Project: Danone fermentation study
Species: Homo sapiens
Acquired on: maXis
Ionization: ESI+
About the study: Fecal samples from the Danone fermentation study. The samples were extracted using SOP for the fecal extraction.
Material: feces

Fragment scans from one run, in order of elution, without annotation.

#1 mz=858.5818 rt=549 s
<mass_to_charge>81.0324 87.0457 102.1008 117.0890 175.1307 186.1206 215.1485 226.9501 233.1723 244.1679 273.1850 302.2083 360.2419 389.2539 447.2969 505.3311 563.3803 621.4218 737.5044 835.5764 836.0740 854.5809 855.6024 855.6469 856.1067 856.6110 856.6426 858.5793</mass_to_charge>
<int>6 6 7 14 14 11 13 7 7 12 9 6 6 6 7 10 7 12 7 6 10 7 6 9 6 8 9 100</int>

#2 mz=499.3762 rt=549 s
<mass_to_charge>90.9753 145.0830 158.9604 171.0157 184.8873 190.9074 215.1054 226.9504 233.1284 252.8760 275.1750 284.8115 285.8964 295.9784 311.2854 318.8676 320.8627 321.8758 362.8944 363.9292 399.2298 479.4182 481.0005 497.2766 497.4068 497.4647 497.8289 499.3800</mass_to_charge>
<int>10 9 15 8 17 16 14 84 11 22 9 10 8 11 7 7 8 8 7 8 9 7 8 8 11 12 21 100</int>

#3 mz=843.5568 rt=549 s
<mass_to_charge>87.0463 175.1310 226.9534 362.9274 417.2481 643.4313 791.5284 792.0460 797.5422 798.5455 814.5367 815.0599 820.5521 821.0526 821.5660 822.0602 822.5701 839.5137 839.9103 840.5260 840.5901 840.8889 841.0798 841.2516 841.3330 841.5793 841.9143 843.5583</mass_to_charge>
<int>2 1 1 1 1 1 2 1 1 1 2 1 8 4 2 1 1 1 1 1 1 2 13 2 1 14 2 100</int>

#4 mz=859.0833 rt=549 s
<mass_to_charge>87.0441 99.0793 117.0886 157.1221 177.1258 186.1210 215.1452 226.9469 244.1656 273.1900 302.2091 371.2397 447.2905 503.3186 505.3365 563.3783 679.4575 737.4972 795.5487 835.5789 836.0787 855.5987 855.6482 856.1172 856.6180 857.1329 857.5743 859.0836</mass_to_charge>
<int>4 6 9 8 4 5 5 10 10 16 9 4 12 4 9 10 10 6 7 10 11 7 8 6 11 5 37 100</int>

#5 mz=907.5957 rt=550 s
<mass_to_charge>101.0662 226.9516 251.1409 647.4968 773.8338 841.2335 843.5336 844.0668 863.5660 864.5920 872.4965 872.5991 873.1010 873.1533 873.6037 873.9744 874.1081 874.6063 875.1086 875.6160 876.1062 903.1384 903.4303 903.5720 903.6213 904.6022 905.6189 905.6697</mass_to_charge>
<int>3 6 2 2 2 2 2 3 3 4 2 5 6 5 100 3 63 44 20 8 2 3 4 2 5 3 2 4</int>

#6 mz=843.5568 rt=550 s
<mass_to_charge>87.0446 200.1206 203.1274 216.9238 226.9474 258.1661 365.1354 526.3585 705.4738 791.5262 792.0405 797.5480 814.5434 815.0402 820.5526 821.0548 821.5552 822.0581 822.5654 839.9088 840.6013 840.9169 841.0793 841.2329 841.5112 841.5848 841.9097 843.5593</mass_to_charge>
<int>4 1 1 1 1 1 1 1 1 1 2 1 1 1 5 5 2 2 1 1 2 1 13 2 1 14 2 100</int>

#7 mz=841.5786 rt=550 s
<mass_to_charge>81.0298 87.0427 203.1299 226.1138 226.9470 274.7956 287.1857 313.2065 345.2273 457.2734 505.8474 525.3495 676.3331 756.5170 763.0012 791.5360 792.0324 798.0593 798.5562 820.5487 821.0635 821.5618 822.0524 823.5677 834.5615 839.5816 839.9132 841.5859</mass_to_charge>
<int>8 18 11 6 12 6 6 7 11 6 6 9 6 7 6 17 7 13 8 48 48 19 19 6 6 12 10 100</int>

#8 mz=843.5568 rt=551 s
<mass_to_charge>87.0436 175.1318 184.8882 203.1250 233.1685 258.1635 287.1858 381.0260 791.5278 792.0377 797.5568 820.5551 821.0523 821.5640 822.0472 822.5685 839.5862 840.6114 840.8965 841.0789 841.2327 841.4965 841.5789 841.9190 843.5560</mass_to_charge>
<int>3 1 1 1 1 1 1 1 1 1 1 4 5 4 1 1 1 1 3 10 2 1 11 3 100</int>

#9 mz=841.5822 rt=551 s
<mass_to_charge>81.0301 87.0442 226.9443 230.1413 283.1556 371.2327 399.2308 421.9520 525.3591 634.8843 675.4481 707.4208 791.5363 792.0396 793.0353 797.5734 799.5532 820.5517 821.0573 821.5608 822.0535 824.5485 837.5474 839.1067 839.2205 839.5754 841.5810</mass_to_charge>
<int>7 43 8 8 5 7 7 5 6 6 6 5 13 13 5 9 7 70 66 36 13 6 9 6 6 13 100</int>

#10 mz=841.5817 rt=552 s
<mass_to_charge>87.0444 200.1231 226.9499 285.2014 365.1432 475.2795 649.4214 757.4983 791.5334 792.0333 792.5490 793.5347 820.5604 821.0629 821.4876 821.5573 822.0654 822.5411 822.6193 837.0579 837.5822 838.0721 838.5664 839.3062 839.5773 841.5844</mass_to_charge>
<int>41 6 10 6 7 5 6 10 20 13 5 7 59 61 8 32 12 9 7 6 11 6 11 5 12 100</int>

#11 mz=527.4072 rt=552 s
<mass_to_charge>80.9481 90.9776 184.8793 185.8909 190.9001 226.9531 243.1304 244.1368 247.2093 252.8735 270.8933 294.9940 299.0173 346.2772 388.8593 457.2171 510.4728 511.0110 519.4368 524.2828 524.3148 524.4150 524.4776 524.6068 525.3582 525.4081 525.8469 527.4023</mass_to_charge>
<int>8 13 14 7 6 59 20 8 11 11 7 6 7 6 10 6 7 7 10 9 16 11 7 9 100 13 16 88</int>

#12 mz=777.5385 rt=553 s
<mass_to_charge>90.9737 101.0723 112.0973 140.9520 149.0092 157.1132 163.1480 177.1262 186.1236 226.9509 273.1818 285.9368 293.2116 351.1558 351.9956 359.1541 365.1182 464.0459 472.9047 487.3340 728.7224 757.4693 757.5170 773.6057 774.4468 775.0657 775.5587 777.5343</mass_to_charge>
<int>5 9 6 6 4 4 4 4 4 7 4 4 4 4 4 4 4 4 4 4 6 5 4 4 5 8 17 100</int>

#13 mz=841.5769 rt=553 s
<mass_to_charge>87.0460 145.0855 203.1267 226.1159 226.9508 313.2035 337.1013 564.8907 589.3772 631.4360 756.4828 764.5208 765.5549 791.5269 792.0383 798.0424 800.0364 807.4078 820.3942 820.5551 821.0544 821.5588 837.5319 838.6022 839.5698 839.9154 841.5878</mass_to_charge>
<int>19 9 9 7 7 9 10 7 9 7 8 7 7 21 16 9 8 7 10 90 100 46 10 16 13 9 90</int>

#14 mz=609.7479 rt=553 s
<mass_to_charge>87.0437 90.9801 101.0733 184.8920 200.9483 257.2408 286.8107 299.1590 300.9402 336.9307 337.1083 345.2275 522.1212 545.3686 545.4287 569.9879 590.0684 590.7258 601.1420 604.0726 607.3920 607.5026 609.7490</mass_to_charge>
<int>9 7 6 8 5 6 5 5 5 5 5 5 5 5 7 7 9 6 5 5 9 7 100</int>

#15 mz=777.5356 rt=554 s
<mass_to_charge>87.0444 101.0690 150.1055 226.9480 243.9451 295.8605 296.7303 348.7858 471.7847 492.5306 561.3690 707.7856 708.5692 738.0033 749.2762 756.5178 773.5822 773.8713 774.4181 774.5149 774.5639 775.0321 775.0627 775.1797 775.4493 775.5512 775.6049 777.5355</mass_to_charge>
<int>4 3 2 10 2 2 3 2 2 2 2 2 2 2 2 4 3 2 2 4 4 4 5 3 4 9 5 100</int>

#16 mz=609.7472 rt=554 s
<mass_to_charge>157.1275 186.1188 227.8104 247.8302 271.2712 337.0945 351.2222 379.8396 390.2458 546.4252 550.6881 560.2047 575.1183 589.3699 590.0724 602.0918 602.3689 606.4403 607.4456 609.7485</mass_to_charge>
<int>3 3 4 5 3 3 5 3 3 3 3 3 3 4 5 3 3 3 4 100</int>

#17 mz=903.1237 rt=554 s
<mass_to_charge>158.9636 184.8865 226.9515 243.9362 362.9312 430.9147 566.8972 587.5456 619.4332 728.5029 737.1444 764.2225 873.6016 874.1104 874.6122 875.1178 879.6974 880.6097 881.2919 899.5949 899.6775 899.9929 900.1375 900.2686 900.6610 901.1507 901.5858 903.1279</mass_to_charge>
<int>3 2 11 2 2 4 2 7 2 2 2 2 14 14 8 3 3 3 2 8 3 2 6 3 6 2 7 100</int>

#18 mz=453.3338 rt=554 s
<mass_to_charge>90.9790 132.9831 180.1071 184.8818 187.0337 188.0378 200.8634 200.9525 205.0424 206.0473 216.9278 217.0016 226.9520 228.0578 232.0881 251.1255 252.9603 283.2701 286.9453 302.8276 314.8641 318.9993 369.1592 396.2026 396.4244 451.2777 451.5069 453.3310</mass_to_charge>
<int>9 4 8 9 60 11 7 5 8 7 8 6 5 3 4 12 5 6 4 3 7 6 4 6 5 4 7 100</int>

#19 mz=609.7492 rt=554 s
<mass_to_charge>117.0914 175.1327 184.8858 186.1260 200.9464 233.1757 244.1619 273.1846 327.1898 336.9243 389.2533 421.9705 472.8933 590.0640 590.4186 606.3656 606.4329 607.3965 609.7487</mass_to_charge>
<int>3 2 4 5 2 2 2 2 2 2 2 2 2 4 2 2 2 2 100</int>

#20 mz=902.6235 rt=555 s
<mass_to_charge>158.9663 159.1410 226.9496 284.8136 430.9111 587.5457 621.4188 787.5134 795.5474 816.0646 872.2987 872.5805 873.5601 873.9613 874.1282 874.6144 880.2759 880.9711 898.6772 899.2844 899.6252 899.6740 900.0883 900.1573 900.2775 900.5773 900.6559 902.6242</mass_to_charge>
<int>2 2 3 1 2 3 2 1 2 1 1 1 3 1 3 1 1 2 1 2 5 3 1 4 2 3 5 100</int>

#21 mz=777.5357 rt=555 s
<mass_to_charge>81.0297 87.0452 101.0702 117.0923 129.9761 147.9241 158.9629 164.9216 216.9235 226.9542 276.8753 293.2037 313.2127 337.1003 612.4420 693.9980 758.0206 762.0078 774.2701 774.5051 774.5354 774.6044 774.8583 775.0527 775.2308 775.4879 775.5649 777.5372</mass_to_charge>
<int>3 3 4 5 2 2 3 2 3 2 2 2 2 2 3 3 2 2 2 2 3 3 2 5 2 3 6 100</int>

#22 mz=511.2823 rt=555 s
<mass_to_charge>85.1020 90.9757 95.0466 107.9449 107.9684 142.9177 142.9384 144.9369 147.1111 175.9601 178.9283 216.9065 226.9585 238.9507 277.9428 297.0509 310.8441 319.0314 320.8393 370.3564 425.2203 443.2351 491.4451 508.5763 508.7839 509.1342 509.2589 511.2818</mass_to_charge>
<int>3 3 3 3 6 7 100 3 3 3 2 3 3 2 3 3 4 3 3 2 3 2 3 5 2 3 3 16</int>

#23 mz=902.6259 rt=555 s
<mass_to_charge>101.0949 164.9174 215.1458 226.9504 307.2155 362.9180 430.9089 563.3765 621.4336 679.4631 737.4910 737.5502 814.5523 872.5930 873.6134 874.1042 874.6079 880.2719 898.9205 899.1331 899.3613 899.6376 899.9441 900.1407 900.6630 900.7487 901.0346 902.6245</mass_to_charge>
<int>1 1 1 2 1 1 1 1 2 1 1 1 1 1 2 2 2 2 1 1 1 3 1 6 6 1 1 100</int>

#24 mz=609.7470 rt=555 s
<mass_to_charge>115.0758 175.1344 186.1236 229.1494 244.1714 247.8345 267.1746 305.8703 329.2126 371.2413 445.2790 496.8468 590.0830 590.7333 604.7841 607.7513 608.0804 609.7492</mass_to_charge>
<int>2 3 2 1 4 2 3 3 2 2 1 2 2 1 2 2 2 100</int>

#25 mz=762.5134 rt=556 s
<mass_to_charge>81.0293 87.0442 90.9770 99.0804 101.0698 117.0922 157.1175 216.9283 313.1997 337.1067 389.2482 409.2698 447.2958 467.3111 467.8164 554.8738 737.5021 738.4988 739.5064 740.0027 757.1964 759.9761 760.0327 760.5325 762.5141</mass_to_charge>
<int>4 5 4 3 10 6 3 3 3 5 5 3 4 4 3 4 5 3 3 6 6 4 10 5 100</int>

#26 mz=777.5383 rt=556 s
<mass_to_charge>81.0310 87.0436 109.1045 164.9227 200.9566 217.0184 226.9458 235.1640 268.9637 323.1755 362.9402 430.9423 472.9135 505.3751 508.3488 637.8045 643.4567 731.7187 756.9637 757.0273 757.4338 773.5255 773.8659 774.8353 775.0220 775.3052 775.5710 777.5367</mass_to_charge>
<int>3 3 2 6 2 2 3 3 3 2 3 2 2 2 2 2 2 2 2 3 2 3 3 2 3 3 4 100</int>

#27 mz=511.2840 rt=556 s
<mass_to_charge>80.9470 83.0578 107.9675 111.1188 142.9386 158.9680 160.9495 175.9511 181.1239 184.8828 205.0753 206.8910 254.2480 291.0884 304.9928 342.8624 343.8637 375.9371 389.1612 411.2701 419.2170 443.1565 469.3074 508.5949 509.0083 509.2744 509.5808 511.2834</mass_to_charge>
<int>3 3 3 4 100 2 17 4 3 5 3 3 3 3 4 2 3 2 2 3 3 3 3 2 3 3 2 20</int>

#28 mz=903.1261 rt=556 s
<mass_to_charge>87.0421 157.1196 206.1462 226.9503 329.1925 331.2309 389.2622 447.3006 563.3796 621.4112 872.5891 873.0577 873.5999 874.0897 880.2657 898.9454 899.0720 899.1346 899.2682 899.5939 899.6406 899.6721 899.9475 900.1459 900.6461 901.1505 901.6164 903.1277</mass_to_charge>
<int>1 1 1 3 1 1 1 1 1 1 1 1 1 1 1 1 1 1 1 1 1 1 1 7 7 5 10 100</int>

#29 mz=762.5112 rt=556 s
<mass_to_charge>81.0314 101.0716 117.0918 157.1038 157.1217 158.9623 248.1655 313.1975 389.2437 496.8414 505.3401 583.3936 621.4264 622.4174 679.4598 710.9883 737.5110 739.4985 740.0045 740.5005 757.1953 759.5259 760.0276 760.5338 762.5140</mass_to_charge>
<int>4 10 5 3 7 3 3 3 3 3 3 3 3 3 3 3 3 5 4 3 3 4 8 9 100</int>

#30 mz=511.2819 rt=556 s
<mass_to_charge>80.9476 81.0687 82.9451 133.0844 142.8910 142.9379 144.9311 160.9498 161.1324 174.0024 204.9804 215.0110 226.9503 233.1237 344.7691 369.2307 409.0244 430.2899 441.2295 458.5428 472.9503 483.2909 508.4537 509.2631 509.3251 509.3622 509.4099 511.2840</mass_to_charge>
<int>3 2 3 3 3 100 4 5 2 3 3 2 5 2 2 2 2 2 2 3 2 2 2 3 5 2 3 13</int>

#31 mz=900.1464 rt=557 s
<mass_to_charge>117.0889 175.1312 180.9008 226.9445 313.1922 362.9356 372.2527 389.2730 447.2840 447.3206 563.3804 603.4291 621.4174 662.4604 679.4631 737.5037 738.4943 795.5005 795.5535 872.5636 894.8624 896.1705 896.5783 896.6894 897.6161 897.6641 898.6403 900.1431</mass_to_charge>
<int>23 43 16 28 22 15 15 18 17 21 28 14 50 16 44 19 16 16 19 17 23 15 16 15 25 14 21 100</int>

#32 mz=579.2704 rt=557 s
<mass_to_charge>101.0701 117.0902 158.9595 164.9198 166.9212 174.9362 182.9276 185.0046 185.8866 210.9279 229.1526 242.8437 276.8722 310.8335 324.2824 337.1061 338.8824 375.9411 389.3009 496.8357 515.2693 532.8121 544.3887 561.5244 576.3907 577.3798 577.4185 579.2664</mass_to_charge>
<int>4 4 3 100 3 3 4 3 3 15 4 6 3 5 3 9 3 4 3 3 3 3 3 3 7 8 4 6</int>

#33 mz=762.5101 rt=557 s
<mass_to_charge>87.0449 101.0699 157.1239 164.9200 325.2165 331.2107 363.9123 364.2484 389.2582 430.9178 447.2973 467.8113 505.3488 525.3489 525.8596 554.8765 563.3805 679.4611 720.4871 727.9739 738.4973 739.5267 740.5095 748.4989 759.5629 760.0383 760.5309 762.5124</mass_to_charge>
<int>6 9 5 3 6 3 4 4 5 4 6 3 5 5 3 3 7 7 4 3 4 5 5 3 4 5 4 100</int>

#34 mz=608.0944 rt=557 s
<mass_to_charge>99.0803 115.0767 117.0897 164.9198 175.1248 186.1267 215.1428 247.8315 255.1577 267.1794 273.1731 302.2036 305.8658 389.2515 505.3353 528.4417 564.3878 605.4724 606.3673 606.4261 608.0917</mass_to_charge>
<int>43 37 63 47 43 79 37 34 35 68 56 36 39 100 32 45 35 40 45 69 37</int>

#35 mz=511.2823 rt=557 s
<mass_to_charge>90.9781 91.0564 107.9616 119.0857 142.9371 144.8983 158.9667 160.9451 184.8866 204.0562 216.9164 227.1459 256.2622 309.9548 341.2455 346.9852 371.1594 441.2947 443.3055 465.3904 467.4010 470.9739 491.4941 508.3288 509.3106 509.3455 509.4032 511.2768</mass_to_charge>
<int>2 4 3 2 100 2 5 10 7 2 6 4 3 3 3 3 2 3 2 4 2 2 3 4 3 7 17 11</int>

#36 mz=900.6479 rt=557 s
<mass_to_charge>117.0895 164.9200 226.9505 327.8375 331.2125 357.7812 447.2948 505.3250 563.3727 564.3805 587.5480 621.4069 679.4545 737.4975 785.4963 795.5422 815.5608 873.0786 895.8311 897.0740 897.6505 897.7393 898.5828 898.6525 898.9569 899.1442 900.6501</mass_to_charge>
<int>12 13 35 9 9 13 21 21 23 16 9 12 23 20 9 13 13 10 11 10 11 12 11 28 16 16 100</int>

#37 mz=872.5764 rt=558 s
<mass_to_charge>87.0433 101.0955 117.0894 158.9649 203.1273 226.9538 233.1791 306.2122 503.3262 566.8934 777.5481 792.5098 820.5620 821.0526 821.5534 827.0683 843.5439 849.5751 850.0734 850.5844 851.0875 851.5928 868.5634 869.6556 870.0949 870.5174 870.6028 872.5792</mass_to_charge>
<int>3 1 1 1 2 2 2 1 1 1 1 1 1 3 2 1 2 4 7 2 1 1 1 1 11 1 14 100</int>

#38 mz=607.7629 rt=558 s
<mass_to_charge>81.0307 117.0916 157.1225 186.1243 215.1493 273.1786 320.1891 389.2508 409.2659 429.2798 447.2936 505.3504 563.3814 603.3974 604.4139 605.4384</mass_to_charge>
<int>69 44 44 100 58 52 40 69 45 65 91 55 87 43 87 89</int>

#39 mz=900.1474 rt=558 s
<mass_to_charge>99.0793 117.0900 175.1371 184.8895 226.9536 313.1968 389.2484 447.2856 503.3276 505.3345 563.3795 621.4160 622.4277 677.4377 679.4664 680.4588 737.4967 795.5486 873.0745 897.5790 900.1514</mass_to_charge>
<int>18 17 17 16 22 15 23 10 10 21 24 30 11 15 39 11 23 23 12 11 100</int>

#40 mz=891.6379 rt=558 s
<mass_to_charge>101.0938 117.0896 158.9649 175.1317 186.1248 215.1463 226.9527 233.1744 244.1659 302.2014 331.2179 389.2496 447.2917 505.3377 563.3762 564.3985 621.4120 737.5007 738.5152 795.5367 836.0792 864.6043 887.0955 887.6027 888.1006 888.6017 889.1136 889.6298</mass_to_charge>
<int>10 16 9 12 6 6 8 9 11 10 8 9 6 10 9 6 10 9 7 7 7 10 9 64 100 48 19 20</int>

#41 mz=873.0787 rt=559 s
<mass_to_charge>87.0430 88.0474 184.8892 203.1283 216.9237 226.9496 229.1470 244.1684 273.1845 430.9146 566.8910 702.8604 799.3213 820.5540 821.0598 843.5493 849.5775 850.0854 850.5775 851.0669 851.5993 869.1210 870.1022 870.6064 871.1088 871.2122 871.4697 873.0816</mass_to_charge>
<int>3 1 1 1 1 3 1 1 1 1 1 1 1 2 1 1 8 7 1 1 1 1 10 8 8 1 1 100</int>

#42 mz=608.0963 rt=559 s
<mass_to_charge>117.0905 186.1231 215.1464 233.1756 247.8307 248.1656 255.1569 286.8572 302.2082 325.2185 329.1920 380.2535 389.2493 409.2648 438.2926 447.2953 505.3361 563.3742 604.4088 605.4010</mass_to_charge>
<int>50 94 51 44 100 57 48 48 66 42 40 36 60 42 49 96 65 77 38 46</int>

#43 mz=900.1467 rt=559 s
<mass_to_charge>115.0750 117.0909 158.9675 164.9197 198.1202 226.9500 331.2113 371.2374 389.2339 429.2812 447.3023 504.3282 505.3339 563.3787 621.4192 679.4618 737.5079 738.5155 795.5460 796.5371 853.5857 891.6492 894.8453 896.9296 897.6539 900.1464</mass_to_charge>
<int>13 8 11 10 12 18 14 9 10 9 14 9 23 28 30 30 15 9 15 11 9 9 8 8 8 100</int>

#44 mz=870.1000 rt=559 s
<mass_to_charge>87.0444 158.9207 164.9175 216.9207 221.9187 226.9502 261.1630 262.1740 357.1866 404.7936 498.9077 513.3456 741.5078 764.1795 820.5439 821.0524 821.5445 826.5786 827.0721 849.5755 850.0784 850.5823 851.0760 866.0906 866.5885 867.5634 868.5795 870.1006</mass_to_charge>
<int>37 6 7 9 6 29 8 6 6 7 9 7 9 8 16 14 6 11 6 100 63 36 16 12 11 14 11 95</int>

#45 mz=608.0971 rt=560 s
<mass_to_charge>81.0324 117.0908 139.0721 157.1228 175.1306 233.1759 244.1662 247.8290 267.1799 302.2098 313.1948 371.2423 387.2322 389.2472 409.7769 447.2884 505.3316 525.3530 554.3616 563.3769 564.3805</mass_to_charge>
<int>79 86 44 50 82 59 48 73 75 49 100 65 47 77 43 56 72 49 51 64 54</int>

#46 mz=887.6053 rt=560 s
<mass_to_charge>117.0916 157.0997 157.1215 158.9641 226.9525 232.9058 233.1726 244.1691 273.1862 302.2064 389.2455 447.2984 448.2975 505.3446 561.3639 563.3790 621.4138 679.4612 680.4583 737.4970 796.5354 853.6000 864.5950 865.1172 885.1285 885.5676 885.6217 887.6042</mass_to_charge>
<int>3 3 7 3 5 3 6 4 10 3 4 7 3 4 4 6 4 5 4 4 3 3 11 5 6 4 7 100</int>

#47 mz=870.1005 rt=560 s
<mass_to_charge>81.0311 87.0473 99.0829 184.8913 203.1236 226.9493 261.1692 294.9332 357.1921 543.3365 762.5193 765.4962 798.0527 820.5524 821.0592 821.5558 826.5695 827.0784 844.0726 849.5784 850.0769 850.5862 851.0811 865.6210 866.0497 866.0839 868.5804 870.1041</mass_to_charge>
<int>11 19 8 9 15 24 10 9 12 8 9 10 8 24 14 9 18 11 9 93 100 36 22 11 12 14 12 82</int>

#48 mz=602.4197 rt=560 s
<mass_to_charge>81.0307 99.0776 108.0892 158.9639 186.1203 197.1177 215.1436 228.8124 233.1769 247.1614 247.8331 248.1635 267.1785 273.1867 302.2021 331.2112 342.2199 380.2481 380.7464 409.2658 438.2924 438.7773 443.3464 496.3279 599.3979 599.7298 600.0612 600.4105</mass_to_charge>
<int>43 23 18 21 17 13 22 13 16 17 23 14 23 29 18 17 20 27 18 28 23 14 21 16 80 100 28 31</int>

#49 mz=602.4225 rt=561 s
<mass_to_charge>81.0310 90.9777 108.0861 117.0892 157.1040 158.9642 186.1236 226.9480 248.1679 267.1788 267.8452 273.1877 302.2042 380.2498 389.2555 409.2716 409.7696 444.3562 447.2928 467.3098 467.8217 496.3220 505.3434 599.3986 599.7341 600.0635 600.3832 600.4674</mass_to_charge>
<int>19 15 20 39 18 14 11 36 24 22 15 12 14 17 28 20 12 11 17 11 12 16 15 94 100 60 12 12</int>

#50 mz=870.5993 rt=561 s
<mass_to_charge>87.0438 139.0727 203.1267 226.9535 284.1588 438.7891 505.8525 532.8241 545.3615 699.4871 704.4798 705.4352 791.5390 820.5439 821.0532 821.5515 821.6068 827.0724 849.4862 849.5756 850.0798 850.5781 851.0806 851.5776 867.5207 867.6226 867.6671 870.6017</mass_to_charge>
<int>37 9 16 21 8 9 8 8 8 11 8 8 8 12 22 13 7 19 8 74 100 46 23 7 11 9 7 72</int>

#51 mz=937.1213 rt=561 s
<mass_to_charge>101.0704 226.9487 430.9117 465.2132 566.8973 872.5701 873.5982 881.2762 901.6147 902.1160 902.6281 902.9000 902.9584 903.1246 903.5492 903.6296 904.0453 904.1270 904.6428 905.1415 923.5630 932.5729 932.6745 933.0834 933.6046 933.6877 934.6951 934.7324</mass_to_charge>
<int>3 7 5 3 4 5 2 3 8 4 83 4 2 100 4 51 3 28 7 3 2 4 4 2 3 4 3 2</int>
